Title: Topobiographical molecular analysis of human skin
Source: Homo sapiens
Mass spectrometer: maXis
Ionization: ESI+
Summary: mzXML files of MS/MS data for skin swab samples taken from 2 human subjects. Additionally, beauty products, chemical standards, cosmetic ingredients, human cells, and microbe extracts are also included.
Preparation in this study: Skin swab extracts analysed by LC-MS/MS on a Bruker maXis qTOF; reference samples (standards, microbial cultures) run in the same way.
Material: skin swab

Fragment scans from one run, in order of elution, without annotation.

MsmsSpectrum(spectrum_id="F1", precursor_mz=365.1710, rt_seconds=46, masses=np.array([219.0554, 189.0130, 341.1179, 287.8655, 191.9740, 229.1391, 220.0128, 295.0140, 321.2191, 338.8977]), heights=np.array([999, 930, 930, 758, 689, 689, 654, 654, 654, 448]))

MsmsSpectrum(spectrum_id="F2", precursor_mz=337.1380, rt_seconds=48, masses=np.array([155.0773, 203.0668, 95.0582, 177.0257, 177.0760, 226.9503, 235.9368, 226.0047, 116.9992, 157.0222, 233.0716, 97.0282, 147.0453, 249.0796, 271.0585, 189.8915, 215.0248, 149.0630, 185.0755, 206.9443, 271.0323, 297.0358, 335.2639, 150.9748, 192.0788, 207.0358, 293.0502, 322.1571]), heights=np.array([999, 866, 833, 833, 833, 833, 833, 799, 766, 766, 766, 733, 733, 733, 733, 700, 700, 666, 666, 666, 666, 666, 666, 633, 633, 633, 633, 633]))

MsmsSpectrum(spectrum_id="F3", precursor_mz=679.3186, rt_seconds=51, masses=np.array([365.1349, 337.1049, 366.1397, 338.1043, 670.3136, 357.8850, 215.0206, 335.0202, 337.1635, 487.1482, 451.9960, 233.8039, 237.0621, 269.1274, 287.0600, 367.1424, 595.6931, 113.0733, 232.1196, 393.1025, 589.8404, 630.7816, 335.2148]), heights=np.array([999, 412, 268, 109, 80, 75, 60, 57, 57, 57, 55, 52, 52, 52, 52, 52, 52, 50, 50, 50, 50, 47, 45]))

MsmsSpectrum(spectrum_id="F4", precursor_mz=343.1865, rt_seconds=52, masses=np.array([163.0756, 105.0334, 106.0368, 164.0817, 244.9858, 323.0320, 156.0768, 197.0514, 199.1531, 211.0952, 151.0212, 231.0483, 280.0756, 296.9981, 325.1941, 153.1324, 221.0404, 247.0847, 248.1704, 309.1997, 198.0351, 288.9630, 299.0783, 183.0550, 195.9895]), heights=np.array([999, 365, 143, 121, 69, 69, 66, 63, 63, 63, 60, 60, 60, 60, 60, 58, 58, 58, 58, 58, 55, 55, 55, 52, 52]))

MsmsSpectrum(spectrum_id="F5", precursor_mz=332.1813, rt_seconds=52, masses=np.array([149.0592, 105.0335, 150.0637, 106.0388, 203.0612, 127.0544, 213.0468, 259.0464, 272.1726, 298.1678, 117.0615, 304.0816, 315.1438, 99.0441, 131.0910, 137.0591, 149.0339, 246.0544, 317.1270, 197.1296, 247.1097]), heights=np.array([999, 378, 215, 57, 42, 41, 38, 35, 35, 33, 32, 32, 32, 30, 30, 30, 30, 30, 30, 29, 29]))

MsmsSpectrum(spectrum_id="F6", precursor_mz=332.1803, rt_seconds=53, masses=np.array([149.0596, 105.0331, 150.0627, 187.0239, 106.0336, 145.9599, 128.0852, 268.1691, 166.0096, 234.0257, 210.1169, 315.1190, 168.0757, 215.1385, 293.2033, 261.0215, 157.0969, 290.0591, 316.1893]), heights=np.array([999, 182, 118, 51, 39, 35, 33, 33, 30, 30, 27, 27, 25, 25, 25, 24, 23, 23, 23]))

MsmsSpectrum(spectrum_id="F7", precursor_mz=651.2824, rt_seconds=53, masses=np.array([337.1052, 338.1100, 339.1101, 335.1182, 524.1033, 284.7736, 157.0844, 477.2586, 455.8931, 439.0696, 212.9887, 372.1830, 443.9996]), heights=np.array([999, 284, 159, 66, 59, 57, 54, 54, 50, 48, 45, 45, 43]))

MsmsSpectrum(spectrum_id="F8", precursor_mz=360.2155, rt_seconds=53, masses=np.array([163.0749, 105.0335, 164.0763, 215.1385, 212.1451, 106.0354, 123.0412, 209.0427, 358.1845, 173.0771, 159.0142, 221.1172, 268.1039, 161.9941, 271.0290, 289.0711]), heights=np.array([999, 392, 226, 72, 70, 56, 52, 50, 50, 44, 42, 42, 42, 40, 38, 38]))

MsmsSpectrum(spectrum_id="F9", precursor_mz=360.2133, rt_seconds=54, masses=np.array([163.0753, 105.0323, 164.0778, 316.0056, 162.1967, 177.0707, 184.1111, 141.9711, 229.1451, 254.0275, 282.0556, 350.1521, 182.0529, 330.2224, 123.0456, 134.0948, 192.0402, 270.0642, 209.0318, 233.0762]), heights=np.array([999, 568, 214, 55, 49, 47, 47, 45, 45, 45, 45, 45, 43, 43, 41, 41, 41, 41, 39, 35]))

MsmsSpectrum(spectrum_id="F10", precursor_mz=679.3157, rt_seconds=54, masses=np.array([365.1364, 337.1039, 366.1367, 338.1112, 365.1846, 561.8770, 105.0369, 320.0087, 123.0434, 316.1257, 547.5334, 116.0698, 256.0406, 338.0163, 397.9543, 367.1510, 519.9692, 329.0023, 344.7336]), heights=np.array([999, 612, 379, 164, 74, 64, 61, 61, 58, 58, 58, 56, 56, 56, 56, 53, 53, 50, 50]))

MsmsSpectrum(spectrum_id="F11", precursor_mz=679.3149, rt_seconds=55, masses=np.array([365.1357, 337.1057, 366.1379, 338.1089, 251.1613, 339.9438, 533.1091, 534.0690, 291.0692, 299.1884, 425.0881, 595.4599, 339.1100, 439.1989, 462.0228, 145.0988, 350.1112, 526.8564, 583.2478, 188.8791, 367.1387, 236.9672, 367.9146, 420.2034, 547.3149, 553.0233, 163.0713]), heights=np.array([999, 596, 306, 104, 78, 78, 78, 78, 75, 75, 75, 75, 72, 72, 72, 68, 68, 68, 68, 65, 65, 62, 62, 62, 62, 62, 52]))

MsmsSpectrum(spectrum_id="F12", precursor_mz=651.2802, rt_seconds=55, masses=np.array([337.1037, 338.1082, 339.1050, 279.0251, 525.9850, 294.1814, 648.2894, 216.9769, 241.0524, 259.0529, 332.6840, 192.0347, 145.0845, 175.1156, 195.9895, 245.0200, 289.2673, 578.6949, 613.9464]), heights=np.array([999, 156, 156, 78, 73, 66, 61, 58, 56, 56, 56, 54, 51, 51, 49, 49, 49, 49, 49]))

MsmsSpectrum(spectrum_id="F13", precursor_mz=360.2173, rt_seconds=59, masses=np.array([163.0757, 105.0345, 106.0336, 164.0787, 157.0904, 340.1526, 152.0737, 157.9703, 279.0382, 106.0602, 125.0319, 215.0947, 112.9886, 181.0884, 210.0477, 262.1115, 299.0300, 189.1250, 242.0133, 303.8977, 135.0543, 344.0324, 358.1255, 233.0776, 299.1229, 358.1857, 358.2493, 120.9549]), heights=np.array([999, 196, 145, 143, 71, 53, 51, 51, 50, 48, 48, 46, 44, 44, 44, 44, 44, 42, 42, 42, 40, 40, 40, 38, 38, 38, 38, 36]))

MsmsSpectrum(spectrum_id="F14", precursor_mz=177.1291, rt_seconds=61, masses=np.array([141.0907, 97.0647, 123.0800, 142.0936, 95.0873, 124.0866, 96.0319, 162.0118, 113.0965, 165.0324, 119.9794, 170.0431, 105.0735, 106.9952, 150.0551, 161.0566, 98.0667, 101.0568, 151.0090, 139.0978, 150.0137, 157.0817, 159.1010, 111.0071]), heights=np.array([999, 418, 172, 160, 95, 89, 77, 77, 74, 74, 71, 71, 68, 68, 68, 68, 65, 65, 65, 61, 61, 61, 58, 55]))

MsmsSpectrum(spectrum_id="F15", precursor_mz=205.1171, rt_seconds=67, masses=np.array([188.0708, 146.0601, 189.0728, 118.0647, 115.0542, 130.0654, 117.0576, 144.0800, 159.0907, 143.0741, 147.0648, 132.0801, 170.0608, 144.0458, 190.0772]), heights=np.array([999, 260, 135, 93, 79, 76, 72, 67, 55, 45, 39, 32, 32, 27, 22]))

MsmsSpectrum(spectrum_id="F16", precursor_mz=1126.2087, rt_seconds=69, masses=np.array([188.0699, 205.0961, 922.0106, 206.0983, 189.0736, 923.0159, 146.0586, 144.0788, 923.9982, 677.9717, 170.0611, 701.1028, 986.5316, 533.1821, 155.0624, 321.9213, 339.9655, 145.0831, 185.1619, 813.6944, 905.5124, 749.0142, 791.0070, 115.0544, 147.0608, 190.0695, 543.9471, 605.1000]), heights=np.array([999, 845, 428, 169, 167, 123, 68, 63, 56, 52, 46, 42, 42, 41, 39, 39, 39, 37, 37, 37, 37, 35, 35, 34, 34, 34, 34, 34]))

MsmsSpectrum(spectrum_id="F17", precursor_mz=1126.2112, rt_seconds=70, masses=np.array([205.0965, 188.0692, 922.0063, 146.0588, 206.1015, 923.0124, 789.9912, 677.9805, 159.0891, 875.5319, 924.0070, 207.1000, 922.0897, 500.9673, 189.0738, 91.0516, 118.0617, 305.1572, 496.9966, 780.5753, 115.0551, 132.0834, 240.9566, 350.9896, 615.4940, 846.1714, 160.0916, 1081.1383]), heights=np.array([999, 810, 460, 359, 332, 162, 133, 113, 103, 84, 81, 76, 76, 69, 64, 59, 59, 59, 59, 59, 57, 57, 57, 57, 57, 57, 52, 52]))

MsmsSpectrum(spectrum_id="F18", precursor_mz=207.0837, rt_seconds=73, masses=np.array([188.0702, 189.0732, 117.0584, 146.0600, 115.0527, 144.0806, 118.0644, 130.0643, 142.0634, 143.0741, 132.0808, 170.0603, 159.0896, 195.0552, 100.9668, 166.0506, 153.0929, 149.0970, 105.0287, 116.0611, 124.9653, 129.0953, 138.9665, 140.0468, 173.0012, 103.0513, 160.0970, 173.0457]), heights=np.array([999, 290, 287, 257, 230, 201, 195, 165, 136, 133, 130, 118, 106, 86, 80, 80, 71, 68, 65, 65, 65, 65, 65, 65, 65, 62, 62, 62]))

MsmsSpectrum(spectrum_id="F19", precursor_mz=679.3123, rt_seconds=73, masses=np.array([337.1051, 365.1353, 366.1374, 338.1050, 367.1432, 506.2280, 339.1047, 369.1129, 149.0606, 547.0960, 209.0173, 235.0396, 245.0915, 562.9802, 640.1992, 244.0032, 244.9857, 469.0755, 249.0513, 262.1051, 333.2063, 310.1478, 335.1890]), heights=np.array([999, 791, 318, 167, 91, 91, 88, 88, 76, 76, 72, 69, 69, 69, 69, 66, 66, 66, 63, 63, 63, 60, 54]))

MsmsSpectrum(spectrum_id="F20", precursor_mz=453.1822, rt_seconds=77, masses=np.array([291.0854, 139.0372, 123.0439, 283.1083, 292.0875, 225.1158, 451.0448, 212.0899, 267.1607, 343.9954, 334.1032, 107.0495, 120.0555, 134.0441, 144.9550, 147.0428, 273.0705, 407.1773, 430.0255, 127.0050, 290.7467, 319.1696, 241.2096, 255.2266, 357.0954, 207.0614, 115.0523, 212.0146]), heights=np.array([999, 257, 162, 144, 144, 113, 98, 95, 89, 86, 77, 70, 70, 70, 70, 70, 70, 70, 70, 67, 67, 67, 64, 64, 64, 61, 58, 58]))

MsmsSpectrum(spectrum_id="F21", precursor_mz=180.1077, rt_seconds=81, masses=np.array([143.1066, 171.0844, 107.0832, 125.0938, 165.0886, 126.1036, 168.0808, 137.0255, 159.9684, 162.0776, 138.9900, 141.0176, 172.0819, 111.0097, 131.9666, 119.0425, 146.1233, 159.0844, 165.1064, 132.9575, 147.0409, 163.1400, 169.1032, 172.0453, 115.1120, 144.1077, 162.0548, 118.0424]), heights=np.array([999, 742, 239, 222, 222, 163, 163, 158, 152, 152, 146, 146, 146, 140, 140, 134, 134, 134, 134, 129, 129, 129, 123, 123, 117, 117, 117, 111]))

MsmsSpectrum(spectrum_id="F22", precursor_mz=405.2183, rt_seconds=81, masses=np.array([245.0702, 263.0781, 199.0658, 359.1753, 155.0352, 217.0705, 246.0727, 360.1795, 273.0688, 119.0143, 139.0157, 123.0113, 122.9508, 266.0633, 137.0293, 181.0585, 183.0307, 197.0514, 323.1391, 326.1089, 342.1615, 218.0823, 221.1172, 305.1468, 247.0724, 258.0457, 281.0792, 363.1740]), heights=np.array([999, 404, 241, 236, 160, 157, 154, 154, 79, 76, 76, 70, 67, 67, 65, 65, 65, 65, 65, 65, 65, 62, 62, 62, 59, 59, 59, 59]))

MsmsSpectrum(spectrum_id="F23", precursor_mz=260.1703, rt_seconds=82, masses=np.array([180.0911, 143.1066, 171.0862, 199.0642, 243.0295, 217.0751, 181.0538, 125.0976, 162.0776, 242.0230, 126.0523, 245.0662, 144.1128, 144.0635, 187.0725, 180.0650, 230.0459, 173.0823, 189.0894, 109.0444, 127.0499, 182.0529, 214.0781, 93.0240, 127.0028, 199.1063, 200.0688, 209.1496]), heights=np.array([999, 227, 170, 130, 116, 114, 106, 99, 85, 83, 82, 82, 54, 50, 50, 49, 49, 47, 47, 45, 45, 45, 45, 43, 43, 43, 43, 43]))

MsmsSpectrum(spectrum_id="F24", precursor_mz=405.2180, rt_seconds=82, masses=np.array([245.0683, 359.1703, 199.0650, 263.0799, 217.0717, 181.0515, 141.0264, 155.0349, 191.0540, 246.0699, 129.0207, 341.1651, 360.1732, 264.0872, 362.1326, 97.0007, 127.0076, 149.0969, 159.0311, 244.0602, 331.1009, 137.0278, 280.0056, 108.9971, 115.0096, 247.0536, 147.8879, 156.0395]), heights=np.array([999, 353, 314, 227, 171, 164, 120, 120, 120, 120, 100, 100, 92, 77, 74, 72, 72, 66, 64, 64, 64, 61, 61, 59, 59, 59, 56, 56]))

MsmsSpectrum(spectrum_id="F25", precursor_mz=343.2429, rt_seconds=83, masses=np.array([183.0995, 163.0751, 184.1022, 105.0340]), heights=np.array([999, 138, 124, 35]))

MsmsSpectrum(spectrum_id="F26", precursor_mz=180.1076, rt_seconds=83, masses=np.array([171.0854, 143.1053, 144.1084, 109.0419, 141.9567, 125.0969, 118.0510, 144.0660, 164.0836, 173.0876, 162.0820, 163.0791, 170.8998, 97.1010, 107.0837, 123.0103, 163.1121, 96.9939, 100.0360, 105.0307, 159.0919, 165.0888, 155.0334, 157.9529, 77.9422, 137.0336, 178.0828, 159.9671]), heights=np.array([999, 587, 293, 221, 166, 153, 136, 132, 128, 119, 111, 106, 106, 102, 94, 94, 94, 89, 89, 89, 89, 89, 85, 85, 81, 81, 81, 77]))

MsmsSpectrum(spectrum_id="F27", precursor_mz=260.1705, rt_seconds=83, masses=np.array([180.0897, 171.0856, 143.1076, 199.0602, 217.0775, 243.0291, 107.0833, 125.0937, 162.0777, 181.0527, 245.0673, 179.0792, 250.0879, 132.1020, 180.1238, 242.0210, 249.0953, 251.1365, 117.0938, 144.0619, 181.0910, 232.0406, 100.9888, 127.0566, 179.9397, 197.0682, 201.1193, 137.0233]), heights=np.array([999, 214, 187, 170, 158, 139, 112, 109, 102, 87, 87, 70, 70, 68, 68, 68, 68, 66, 61, 61, 61, 61, 58, 58, 58, 58, 58, 56]))

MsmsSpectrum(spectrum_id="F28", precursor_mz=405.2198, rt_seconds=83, masses=np.array([245.0694, 263.0798, 359.1754, 181.0523, 217.0743, 341.1679, 137.0285, 246.0707, 191.0590, 237.0926, 272.1103, 360.1797, 127.0071, 150.0600, 217.1262, 361.2290, 227.0559, 230.0614, 245.1445, 381.7374, 123.0412, 371.1366, 219.0620, 165.0433, 317.0916, 343.0891, 114.9990, 324.1264]), heights=np.array([999, 508, 471, 287, 274, 201, 184, 176, 135, 115, 115, 115, 111, 106, 106, 106, 102, 102, 102, 102, 98, 98, 94, 90, 90, 90, 86, 86]))

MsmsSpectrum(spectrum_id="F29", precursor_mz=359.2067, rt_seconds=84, masses=np.array([163.0746, 105.0325, 164.0824, 162.8913, 207.0330, 226.7467, 177.0072, 180.1015, 339.1206, 182.0342, 331.0794, 341.1576, 357.1819, 122.0486, 129.0208, 217.0687, 253.0904, 304.0885, 342.1912, 317.2050, 323.1618, 324.1516, 165.0771, 183.1035, 198.0380, 199.0690, 229.0880, 260.1614]), heights=np.array([999, 395, 111, 108, 88, 82, 78, 78, 78, 72, 72, 72, 72, 69, 69, 69, 69, 69, 69, 65, 65, 65, 62, 62, 62, 62, 62, 62]))

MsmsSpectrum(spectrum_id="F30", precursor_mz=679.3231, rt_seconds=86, masses=np.array([365.1327, 337.1040, 366.1379, 338.1076, 163.0802, 427.2841, 359.4250, 413.0120, 493.5940, 286.9858, 303.0838, 572.5792, 149.0655, 127.0858, 510.0200, 598.0439, 244.0872, 433.0659, 579.2307, 367.1312]), heights=np.array([999, 425, 318, 113, 110, 83, 77, 74, 74, 65, 65, 65, 62, 59, 59, 59, 56, 56, 56, 51]))

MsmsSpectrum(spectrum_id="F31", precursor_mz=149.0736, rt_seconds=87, masses=np.array([105.0352, 100.0380, 87.9649, 118.0451, 109.0398, 112.0354, 106.0308, 119.0382, 115.0502, 97.0674, 123.0788, 128.0582, 132.0443, 138.0633]), heights=np.array([999, 475, 442, 442, 409, 409, 377, 377, 360, 344, 344, 344, 344, 344]))

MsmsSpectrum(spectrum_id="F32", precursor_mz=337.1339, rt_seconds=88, masses=np.array([183.0974, 149.0631, 257.1076, 311.1924, 334.9327, 197.0291, 321.1907, 105.0331, 175.1182, 331.2133, 319.0526, 90.0678, 177.0496, 223.0917, 224.0957, 258.0905, 263.1105, 278.0130, 216.2073, 291.0183, 248.0859, 257.2447, 335.1923, 179.0668, 252.9689]), heights=np.array([999, 435, 341, 341, 317, 306, 294, 270, 270, 270, 259, 247, 247, 247, 247, 247, 247, 247, 235, 235, 223, 223, 223, 188, 188]))

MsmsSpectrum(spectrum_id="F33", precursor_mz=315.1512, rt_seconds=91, masses=np.array([149.0595, 105.0345, 150.0624, 273.0229, 291.0421, 170.0794, 237.1049, 106.0362, 142.9489, 279.0882, 118.0014, 151.0676, 186.0669, 249.1192, 253.2486, 313.1616, 108.9713, 160.0665, 226.9803, 267.0503, 275.0150]), heights=np.array([999, 506, 106, 81, 70, 67, 67, 64, 64, 64, 62, 62, 59, 56, 56, 56, 53, 53, 53, 53, 36]))

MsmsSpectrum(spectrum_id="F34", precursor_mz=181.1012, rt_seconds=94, masses=np.array([141.9586, 97.9694, 128.0469, 162.0725, 159.0893, 121.9782, 141.0580, 159.9658, 132.0328, 165.0895, 113.9608, 119.0902, 143.1057, 141.0085, 153.0609, 118.0445, 179.0726]), heights=np.array([999, 823, 529, 529, 509, 470, 470, 450, 431, 431, 411, 411, 411, 392, 392, 372, 313]))

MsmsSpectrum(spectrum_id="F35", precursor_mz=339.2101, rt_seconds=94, masses=np.array([337.1052, 181.0836, 183.0984, 182.0854, 275.0931, 261.0631, 170.0715, 199.0829, 128.9959, 181.0582, 267.0143, 333.1881, 289.0271, 126.9849, 121.0379, 175.0629, 203.0809, 105.0333, 209.0374, 231.0300, 285.0521, 167.0384, 215.1384]), heights=np.array([999, 983, 175, 113, 78, 69, 67, 64, 55, 55, 55, 55, 53, 51, 49, 49, 49, 47, 47, 47, 44, 42, 42]))

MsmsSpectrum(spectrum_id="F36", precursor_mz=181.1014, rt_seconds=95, masses=np.array([141.9584, 131.0523, 159.9704, 118.0510, 171.0810, 91.0289, 142.9577, 97.0615, 97.9692, 121.0668, 153.0590, 163.0867, 179.0750, 111.0128, 111.9680, 147.0429, 127.0589, 135.1098, 170.0794, 124.9942, 137.0942, 165.1011, 112.9654]), heights=np.array([999, 475, 462, 337, 337, 325, 325, 300, 287, 275, 275, 275, 275, 262, 262, 262, 250, 250, 250, 237, 225, 212, 187]))

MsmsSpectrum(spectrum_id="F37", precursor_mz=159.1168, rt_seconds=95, masses=np.array([141.0908, 97.0658, 98.0710, 111.0813, 97.9679, 95.0866, 106.9940, 147.0573, 123.0821, 121.0664, 143.0089, 142.0935, 95.0466, 128.9485, 133.0653, 116.9776, 141.0605, 141.9616, 157.0844, 103.0675, 124.0832, 140.9822]), heights=np.array([999, 648, 193, 139, 126, 111, 85, 85, 79, 76, 76, 73, 70, 70, 66, 63, 63, 63, 63, 60, 60, 51]))

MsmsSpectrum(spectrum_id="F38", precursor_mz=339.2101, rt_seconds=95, masses=np.array([337.1044, 181.0825, 182.0855, 183.1000, 314.2090, 132.9736, 180.9787, 321.1246, 259.1264, 104.1036, 179.0712, 200.1026, 238.9977, 257.8445, 105.0368, 191.1044, 257.0469, 311.1888, 181.1433]), heights=np.array([999, 977, 209, 151, 53, 51, 51, 51, 49, 47, 47, 44, 44, 44, 42, 42, 42, 42, 38]))

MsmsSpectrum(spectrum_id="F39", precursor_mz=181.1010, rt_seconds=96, masses=np.array([97.9695, 141.9575, 123.0429, 165.0879, 105.0307, 161.9765, 135.0914, 156.0793, 157.0671, 108.0890, 125.9631, 155.0642, 88.9354, 103.0130, 179.0659, 109.0689, 137.0932, 123.0800, 111.0820, 125.0543, 133.0241, 159.9693, 147.0430]), heights=np.array([999, 576, 432, 422, 402, 299, 278, 268, 257, 247, 247, 247, 237, 237, 237, 226, 226, 216, 206, 206, 206, 206, 196]))

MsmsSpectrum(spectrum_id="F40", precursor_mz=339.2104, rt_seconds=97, masses=np.array([337.1049, 181.0831, 183.1000, 337.0357, 197.0403, 187.0283, 190.0642, 157.8980, 191.1128, 169.0283, 179.0634, 182.0913, 298.0203]), heights=np.array([999, 585, 140, 92, 69, 60, 60, 46, 46, 44, 44, 44, 44]))

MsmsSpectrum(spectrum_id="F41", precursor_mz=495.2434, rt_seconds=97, masses=np.array([337.1034, 338.1087, 261.1019, 261.1662, 146.0561, 302.0464, 428.2137, 175.0472, 280.0657, 311.0662, 339.0963, 425.1989, 243.0756, 453.2650, 337.8758, 481.2417, 492.1242, 295.8275, 330.0636, 180.9494, 279.0982, 303.0923]), heights=np.array([999, 233, 117, 82, 79, 70, 70, 67, 67, 67, 67, 67, 64, 64, 61, 61, 61, 58, 58, 55, 55, 50]))

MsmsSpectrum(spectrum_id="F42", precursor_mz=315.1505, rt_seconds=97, masses=np.array([149.0593, 105.0334, 150.0635, 115.0758, 127.0051, 149.0873, 248.0452, 113.0669, 136.0684, 224.1285, 195.0914, 259.1457, 294.1234, 143.1059, 151.1116, 162.0726, 233.0656, 313.1988]), heights=np.array([999, 445, 187, 73, 68, 62, 62, 60, 60, 60, 57, 57, 57, 52, 52, 52, 52, 49]))

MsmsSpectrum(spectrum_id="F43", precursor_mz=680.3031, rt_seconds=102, masses=np.array([365.1336, 337.1022, 338.1075, 366.1415, 313.9729, 105.0328, 212.0959, 353.1087, 394.0608, 407.9844, 227.0011, 481.1498, 286.0770, 319.9304, 321.1835, 509.0729, 229.0352, 367.1417]), heights=np.array([999, 597, 281, 139, 85, 82, 78, 78, 75, 75, 71, 71, 68, 68, 68, 68, 57, 53]))

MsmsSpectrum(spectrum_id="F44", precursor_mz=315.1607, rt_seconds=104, masses=np.array([149.0598, 105.0331, 150.0639, 151.0359, 106.0377, 296.1216, 153.1250, 243.2368, 261.1886, 122.0200, 148.1009, 172.1498, 313.1140, 313.1516, 224.0571, 313.0647, 248.9949, 271.9988]), heights=np.array([999, 268, 170, 92, 59, 59, 57, 57, 54, 52, 52, 50, 50, 50, 47, 47, 45, 45]))

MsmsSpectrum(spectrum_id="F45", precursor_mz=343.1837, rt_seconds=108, masses=np.array([163.0754, 105.0328, 164.0782, 110.0721, 156.0727, 183.1058, 187.0254, 255.0457, 84.8726, 123.0412, 135.0405, 192.0897, 214.1131, 238.0610, 140.1527, 231.0573, 90.9359, 161.0011, 184.0679, 211.1067, 245.0697, 106.0377, 201.0150, 343.1813, 271.0977, 282.1190, 341.2685]), heights=np.array([999, 347, 132, 104, 97, 86, 60, 60, 58, 58, 55, 55, 55, 55, 53, 53, 51, 51, 51, 49, 49, 46, 46, 46, 44, 44, 39]))

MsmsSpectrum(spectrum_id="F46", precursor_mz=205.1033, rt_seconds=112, masses=np.array([147.0422, 163.9410, 180.0305, 111.0254, 174.0516, 182.0530, 178.0537, 127.8738, 183.0633, 107.0846, 130.0278, 175.1209, 203.0272, 105.0352, 180.9948, 117.0013, 146.0561, 169.0102, 203.0470]), heights=np.array([999, 397, 363, 318, 307, 307, 295, 284, 284, 261, 261, 261, 238, 227, 227, 216, 216, 216, 216]))

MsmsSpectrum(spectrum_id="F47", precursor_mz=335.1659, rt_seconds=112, masses=np.array([149.0593, 127.0416, 105.0349, 150.0654, 215.0598, 187.0609, 319.1486, 165.0938, 107.0475, 93.0758, 185.8012, 294.1541, 108.9983, 142.0209, 271.1306, 313.1421, 151.0677, 315.1508, 106.0347, 249.0828, 287.0835, 263.0396, 145.0517]), heights=np.array([999, 467, 445, 348, 315, 293, 293, 282, 271, 261, 261, 261, 239, 239, 239, 239, 228, 228, 217, 217, 217, 206, 185]))

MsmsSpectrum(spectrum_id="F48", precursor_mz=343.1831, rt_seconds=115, masses=np.array([163.0751, 105.0329, 164.0804, 203.0471, 217.1644, 182.0691, 223.0968, 123.0435, 165.0865, 106.0363, 107.0887, 247.0848, 303.2155, 341.1584, 116.0677, 169.1214, 182.0262, 183.0981, 199.9818, 271.0847, 324.1588, 341.2833, 143.1249, 171.0975, 249.0358, 301.1417, 325.1369, 334.7036]), heights=np.array([999, 452, 167, 81, 75, 72, 72, 69, 69, 66, 63, 60, 60, 60, 58, 58, 58, 58, 58, 58, 58, 58, 55, 55, 55, 55, 55, 55]))

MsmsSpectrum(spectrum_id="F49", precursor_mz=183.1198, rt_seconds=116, masses=np.array([125.0595, 165.0913, 137.0959, 123.0811, 155.1079, 99.0450, 126.0626, 167.1054, 147.0796, 109.1023, 141.9597, 166.0952, 97.9675, 95.0864, 123.0433, 159.9735, 94.0413, 119.0850, 138.0975, 127.0724, 115.0076, 130.0369, 155.0675, 156.1210, 122.9751, 128.9847, 147.0526, 91.0529]), heights=np.array([999, 791, 642, 420, 416, 325, 285, 285, 244, 217, 190, 185, 167, 163, 145, 145, 140, 140, 136, 127, 122, 109, 109, 109, 104, 104, 104, 99]))

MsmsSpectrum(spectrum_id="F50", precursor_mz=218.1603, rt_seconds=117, masses=np.array([183.1011, 184.1039, 137.0976, 165.0909, 123.0775, 99.0469, 119.0847, 155.1071, 95.0505, 124.1199, 201.1250, 207.0502, 101.0578, 116.9971, 125.8672, 179.0394, 201.1053, 105.0347, 120.9965, 147.0767, 156.0694, 160.9913, 166.0993, 181.1340, 93.0701, 111.0841, 115.0716, 131.9758]), heights=np.array([999, 221, 142, 140, 107, 102, 86, 79, 63, 61, 61, 56, 54, 54, 54, 54, 54, 51, 51, 51, 51, 51, 51, 51, 49, 49, 49, 49]))

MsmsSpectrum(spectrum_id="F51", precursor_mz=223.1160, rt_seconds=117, masses=np.array([205.0842, 159.9659, 141.0923, 149.0936, 119.0925, 141.0511, 161.0617, 217.0706, 117.0529, 133.0952, 207.0896, 213.0758, 216.1020, 151.0725, 168.1093, 179.0607, 103.0756, 181.0938, 199.0830, 93.0681, 108.9879, 186.1130, 207.1421, 105.0348, 125.0901, 130.0119, 146.0368, 147.0767]), heights=np.array([999, 666, 583, 533, 449, 449, 449, 449, 433, 433, 416, 416, 416, 400, 400, 400, 383, 383, 383, 366, 366, 366, 366, 350, 350, 350, 350, 350]))
